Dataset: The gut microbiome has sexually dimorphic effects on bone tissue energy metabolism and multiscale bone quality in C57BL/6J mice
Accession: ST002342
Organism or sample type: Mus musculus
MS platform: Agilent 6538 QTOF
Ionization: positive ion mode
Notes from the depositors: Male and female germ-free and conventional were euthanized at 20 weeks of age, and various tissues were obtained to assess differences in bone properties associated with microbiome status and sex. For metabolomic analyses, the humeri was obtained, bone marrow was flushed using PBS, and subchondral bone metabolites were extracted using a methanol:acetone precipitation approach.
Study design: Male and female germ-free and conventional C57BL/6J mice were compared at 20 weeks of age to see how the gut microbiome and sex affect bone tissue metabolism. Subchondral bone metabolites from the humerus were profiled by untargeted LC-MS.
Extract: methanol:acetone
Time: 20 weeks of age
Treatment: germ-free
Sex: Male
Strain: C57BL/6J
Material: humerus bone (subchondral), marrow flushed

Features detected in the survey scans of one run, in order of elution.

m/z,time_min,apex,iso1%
381.291,13.68,1.3e3,-
200.852,13.68,1.1e3,-
204.889,13.68,1.0e3,-
148.105,13.68,9.7e2,-
102.127,13.70,1.6e3,-
116.928,13.70,1.4e3,-
289.119,13.70,1.0e3,-
173.076,13.70,9.5e2,-
134.891,13.72,1.6e3,-
650.967,13.72,1.2e3,-
175.118,13.72,1.1e3,-
114.088,13.72,1.0e3,-
113.935,13.74,1.4e3,-
244.910,13.77,1.8e3,-
547.132,13.77,1.7e3,-
250.174,13.77,1.3e3,-
197.910,13.77,1.1e3,-
226.901,13.77,9.4e2,-
120.964,13.79,2.6e3,-
220.927,13.79,1.8e3,-
142.945,13.79,1.6e3,-
297.164,13.79,1.4e3,-
161.101,13.79,1.0e3,-
126.961,13.81,2.8e3,-
139.100,13.81,1.5e3,-
126.997,13.81,1.4e3,-
193.972,13.81,1.2e3,-
100.074,13.83,1.4e3,-
554.634,13.86,1.2e3,-
132.099,13.88,1.7e3,-
231.905,13.90,2.3e3,-
217.097,13.92,3.9e3,-
143.995,13.92,2.4e3,-
295.188,13.92,1.4e3,-
1259.940,13.92,1.3e3,-
134.940,13.95,9.8e2,-
160.176,13.97,1.3e3,-
148.105,13.99,1.4e3,-
213.886,13.99,1.1e3,-
175.915,13.99,9.7e2,-
128.948,14.02,1.9e3,-
288.918,14.02,1.6e3,-
136.996,14.04,2.2e3,-
121.086,14.06,1.0e3,-
137.102,14.08,2.0e3,-
276.886,14.08,9.8e2,-
305.148,14.11,1.7e3,-
133.924,14.11,1.5e3,-
161.977,14.11,1.3e3,-
123.007,14.11,1.0e3,-
102.053,14.13,1.4e3,-
197.910,14.13,8.4e2,-
217.097,14.17,3.8e3,-
569.309,14.17,1.7e3,-
164.925,14.20,2.1e3,-
305.154,14.20,1.7e3,-
172.089,14.20,8.2e2,-
114.951,14.22,2.0e3,-
262.918,14.22,1.1e3,-
295.147,14.24,2.4e3,-
285.271,14.29,1.9e3,-
166.128,14.29,1.7e3,-
102.937,14.29,1.2e3,-
109.987,14.29,9.7e2,-
1259.948,14.31,1.2e3,-
217.103,14.33,3.8e3,-
141.957,14.33,2.2e3,-
102.123,14.33,1.4e3,-
130.982,14.33,8.7e2,-
198.909,14.36,1.4e3,-
128.960,14.36,7.1e2,-
141.953,14.38,2.5e3,-
125.984,14.38,1.5e3,-
289.119,14.38,1.3e3,-
137.000,14.38,1.2e3,-
425.210,14.38,1.2e3,-
102.951,14.40,1.4e3,-
220.880,14.40,8.6e2,-
161.977,14.42,1.5e3,-
204.884,14.42,9.4e2,-
138.101,14.45,6.3e3,-
139.002,14.45,1.1e3,-
102.127,14.47,1.6e3,-
243.936,14.47,1.4e3,-
139.100,14.47,1.2e3,-
158.959,14.49,1.6e3,-
212.140,14.49,1.5e3,-
158.976,14.49,1.5e3,-
143.995,14.52,2.1e3,-
136.996,14.54,2.1e3,-
1243.956,14.54,1.2e3,-
149.021,14.54,7.9e2,-
301.134,14.56,1.9e3,-
262.918,14.56,1.3e3,-
148.906,14.56,1.1e3,-
221.874,14.56,7.8e2,-
369.345,14.56,7.5e2,-
100.074,14.58,1.4e3,-
138.097,14.61,6.9e3,-
285.276,14.61,1.9e3,-
218.915,14.61,1.2e3,-
256.902,14.61,1.2e3,-
134.940,14.61,1.1e3,-
319.219,14.61,7.7e2,-
132.099,14.63,1.4e3,-
102.937,14.65,1.1e3,-
245.106,14.65,8.1e2,-
120.968,14.67,2.5e3,-
285.271,14.70,1.9e3,-
220.932,14.70,1.4e3,-
114.914,14.72,1.6e3,-
168.951,14.72,1.4e3,-
1521.955,14.72,9.6e2,-
231.905,14.74,2.2e3,-
114.955,14.74,1.9e3,-
120.078,14.74,1.6e3,-
301.140,14.74,1.4e3,-
132.063,14.76,1.6e3,-
193.991,14.76,1.2e3,-
305.148,14.79,1.7e3,-
120.964,14.81,2.6e3,-
166.128,14.81,1.4e3,-
425.210,14.83,1.1e3,-
1521.953,14.83,1.1e3,-
305.154,14.88,1.5e3,-
148.110,14.88,1.4e3,-
215.083,14.88,1.1e3,-
175.915,14.88,1.0e3,-
134.887,14.90,9.1e2,-
158.959,14.92,1.3e3,-
245.111,14.92,1.0e3,-
214.910,14.95,2.4e3,-
111.943,14.95,1.7e3,-
381.291,14.95,1.5e3,-
138.994,14.95,1.4e3,-
258.247,14.95,1.0e3,-
319.219,14.95,7.0e2,-
285.276,14.97,1.8e3,-
132.899,14.97,7.5e2,-
137.106,14.99,1.7e3,-
134.093,14.99,1.4e3,-
215.119,14.99,1.3e3,-
243.936,15.01,1.0e3,-
161.981,15.04,1.4e3,-
217.103,15.06,4.3e3,-
125.984,15.06,1.6e3,-
289.119,15.06,1.6e3,-
267.113,15.06,8.9e2,-
226.901,15.08,1.9e3,-
220.927,15.08,1.5e3,-
126.961,15.08,1.3e3,-
148.105,15.11,1.4e3,-
288.918,15.11,1.2e3,-
116.928,15.13,1.4e3,-
166.128,15.13,1.2e3,-
142.945,15.13,1.1e3,-
158.972,15.15,1.6e3,-
100.939,15.17,1.2e3,-
240.953,15.20,1.7e3,-
105.940,15.20,1.6e3,-
139.002,15.20,1.3e3,-
130.155,15.22,1.5e3,-
305.148,15.22,1.4e3,-
109.987,15.22,1.1e3,-
239.234,15.22,1.1e3,-
193.991,15.24,1.4e3,-
120.968,15.26,2.5e3,-
285.276,15.26,1.8e3,-
270.912,15.29,1.0e3,-
204.884,15.29,8.7e2,-
217.097,15.31,3.6e3,-
142.974,15.31,3.3e3,-
245.095,15.31,1.7e3,-
220.927,15.31,1.5e3,-
267.119,15.31,1.1e3,-
164.992,15.31,7.5e2,-
161.977,15.33,1.5e3,-
212.140,15.33,1.4e3,-
124.152,15.36,1.2e3,-
123.054,15.38,2.1e3,-
111.940,15.38,1.7e3,-
148.110,15.38,1.4e3,-
425.210,15.40,9.0e2,-
102.123,15.42,1.5e3,-
116.992,15.42,1.4e3,-
137.000,15.45,2.1e3,-
114.951,15.45,2.0e3,-
128.948,15.45,1.4e3,-
193.991,15.45,1.1e3,-
114.088,15.45,9.9e2,-
110.941,15.47,2.0e3,-
305.239,15.47,9.8e2,-
173.076,15.47,8.6e2,-
141.957,15.49,2.3e3,-
166.128,15.49,1.7e3,-
288.918,15.49,1.4e3,-
120.964,15.51,2.8e3,-
226.901,15.51,1.8e3,-
267.113,15.51,9.4e2,-
108.080,15.54,1.5e3,-
148.906,15.54,1.4e3,-
162.123,15.54,1.4e3,-
132.899,15.54,1.0e3,-
123.007,15.54,9.3e2,-
142.945,15.56,1.2e3,-
270.912,15.56,1.0e3,-
138.097,15.58,7.8e3,-
137.106,15.58,2.5e3,-
220.932,15.58,1.6e3,-
132.063,15.58,1.5e3,-
218.915,15.58,1.1e3,-
102.053,15.60,1.5e3,-
161.977,15.60,1.4e3,-
143.995,15.63,1.7e3,-
198.909,15.63,1.7e3,-
126.961,15.63,1.3e3,-
239.234,15.63,9.9e2,-
149.042,15.63,7.8e2,-
116.928,15.65,1.4e3,-
117.931,15.65,8.5e2,-
305.154,15.67,1.8e3,-
134.940,15.67,1.1e3,-
158.976,15.70,1.4e3,-
141.953,15.72,2.4e3,-
214.136,15.72,1.9e3,-
162.916,15.72,1.3e3,-
441.287,15.72,9.1e2,-
164.992,15.72,8.1e2,-
158.972,15.74,1.5e3,-
212.140,15.74,1.0e3,-
285.271,15.76,2.3e3,-
130.155,15.76,1.4e3,-
110.941,15.79,1.9e3,-
128.956,15.79,1.2e3,-
256.902,15.79,1.1e3,-
244.915,15.81,3.0e3,-
243.936,15.81,1.6e3,-
161.977,15.81,1.2e3,-
214.910,15.83,2.4e3,-
100.074,15.83,1.4e3,-
123.966,15.85,2.4e3,-
114.951,15.85,1.7e3,-
168.951,15.85,1.5e3,-
162.916,15.85,1.2e3,-
269.129,15.85,9.2e2,-
262.918,15.92,1.4e3,-
215.119,15.95,1.5e3,-
204.889,15.95,1.4e3,-
176.986,15.95,1.3e3,-
347.125,15.95,7.5e2,-
114.914,15.97,1.6e3,-
297.164,15.97,1.4e3,-
114.088,15.97,1.3e3,-
295.188,15.97,1.0e3,-
120.078,15.97,8.8e2,-
120.949,15.99,8.5e2,-
138.097,16.01,5.2e3,-
250.174,16.01,1.0e3,-
267.261,16.01,9.1e2,-
217.103,16.04,3.6e3,-
126.089,16.06,9.7e2,-
166.128,16.10,1.2e3,-
116.992,16.10,1.0e3,-
100.074,16.10,9.4e2,-
205.905,16.13,1.7e3,-
126.997,16.17,1.4e3,-
124.036,16.17,1.3e3,-
113.939,16.17,9.3e2,-
116.069,16.17,9.0e2,-
305.239,16.17,8.1e2,-
297.164,16.20,1.4e3,-
161.981,16.20,1.3e3,-
148.105,16.20,1.3e3,-
110.056,16.20,1.2e3,-
143.995,16.22,2.6e3,-
160.176,16.22,1.2e3,-
123.050,16.24,2.2e3,-
102.951,16.24,1.6e3,-
239.234,16.24,1.1e3,-
120.968,16.26,3.3e3,-
132.099,16.26,1.6e3,-
130.978,16.26,1.1e3,-
262.918,16.26,1.1e3,-
276.886,16.26,1.0e3,-
136.996,16.29,2.6e3,-
126.062,16.29,1.4e3,-
164.992,16.29,1.2e3,-
212.140,16.29,1.1e3,-
106.062,16.31,1.7e3,-
138.961,16.31,1.1e3,-
114.914,16.33,1.4e3,-
100.074,16.33,1.0e3,-
124.152,16.33,9.4e2,-
126.957,16.35,1.6e3,-
217.103,16.38,3.4e3,-
270.912,16.38,1.3e3,-
178.024,16.38,1.0e3,-
162.123,16.40,1.0e3,-
240.953,16.42,1.6e3,-
226.901,16.44,2.3e3,-
120.078,16.44,1.7e3,-
214.136,16.44,1.5e3,-
305.239,16.44,1.2e3,-
139.002,16.44,1.2e3,-
112.987,16.44,9.8e2,-
158.946,16.44,9.3e2,-
162.916,16.47,1.7e3,-
301.134,16.49,1.6e3,-
134.988,16.51,1.3e3,-
295.188,16.51,1.0e3,-
193.972,16.54,1.2e3,-
138.101,16.56,5.8e3,-
114.951,16.56,2.0e3,-
102.937,16.56,1.8e3,-
288.918,16.56,1.6e3,-
297.164,16.56,1.4e3,-
175.915,16.56,1.2e3,-
116.992,16.56,1.1e3,-
342.231,16.56,8.7e2,-
138.097,16.58,4.4e3,-
105.940,16.58,1.5e3,-
239.234,16.58,1.0e3,-
166.936,16.60,4.0e3,-
141.957,16.60,2.2e3,-
158.976,16.60,1.7e3,-
425.210,16.63,1.4e3,-
294.896,16.65,2.1e3,-
243.936,16.65,1.3e3,-
120.949,16.67,1.3e3,-
132.899,16.69,1.3e3,-
136.996,16.72,3.8e3,-
276.886,16.72,1.4e3,-
132.063,16.74,1.9e3,-
148.906,16.74,1.5e3,-
100.074,16.74,1.2e3,-
270.912,16.74,1.1e3,-
193.923,16.74,8.3e2,-
174.143,16.76,2.7e3,-
305.148,16.76,1.8e3,-
240.953,16.76,1.6e3,-
137.102,16.79,1.7e3,-
133.004,16.79,1.1e3,-
267.261,16.79,9.0e2,-
158.972,16.81,2.3e3,-
140.915,16.81,1.3e3,-
160.176,16.81,1.1e3,-
130.982,16.83,1.5e3,-
127.020,16.83,1.3e3,-
123.135,16.85,1.0e3,-
152.115,16.90,1.6e3,-
215.083,16.90,9.4e2,-
285.276,16.92,2.1e3,-
178.024,16.92,1.2e3,-
111.940,16.94,2.4e3,-
240.958,16.94,1.6e3,-
138.961,16.94,1.5e3,-
114.914,16.94,1.4e3,-
130.922,16.94,1.2e3,-
105.008,16.94,1.1e3,-
1543.933,16.94,9.0e2,-
217.103,16.99,4.6e3,-
161.977,16.99,1.7e3,-
267.113,16.99,1.5e3,-
320.893,16.99,9.2e2,-
124.036,16.99,9.0e2,-
138.101,17.01,4.2e3,-
168.933,17.01,3.5e3,-
141.957,17.01,3.3e3,-
217.097,17.04,4.7e3,-
168.951,17.04,2.4e3,-
142.945,17.04,1.5e3,-
152.901,17.04,1.4e3,-
120.078,17.04,1.3e3,-
212.140,17.06,1.4e3,-
147.028,17.08,3.5e3,-
120.952,17.08,1.4e3,-
123.054,17.10,2.7e3,-
110.970,17.13,1.3e3,-
126.965,17.13,1.2e3,-
295.188,17.13,8.6e2,-
245.095,17.17,2.0e3,-
277.210,17.17,1.1e3,-
276.886,17.17,8.9e2,-
161.977,17.19,2.0e3,-
130.978,17.19,1.6e3,-
162.912,17.19,1.4e3,-
291.187,17.22,1.1e3,-
246.857,17.22,1.1e3,-
178.903,17.22,1.0e3,-
164.925,17.24,1.5e3,-
142.958,17.24,1.3e3,-
130.982,17.28,1.9e3,-
305.154,17.28,1.6e3,-
270.912,17.28,1.4e3,-
138.961,17.28,8.6e2,-
120.968,17.31,4.5e3,-
158.972,17.31,3.1e3,-
353.263,17.31,2.4e3,-
150.123,17.31,1.4e3,-
289.119,17.31,9.9e2,-
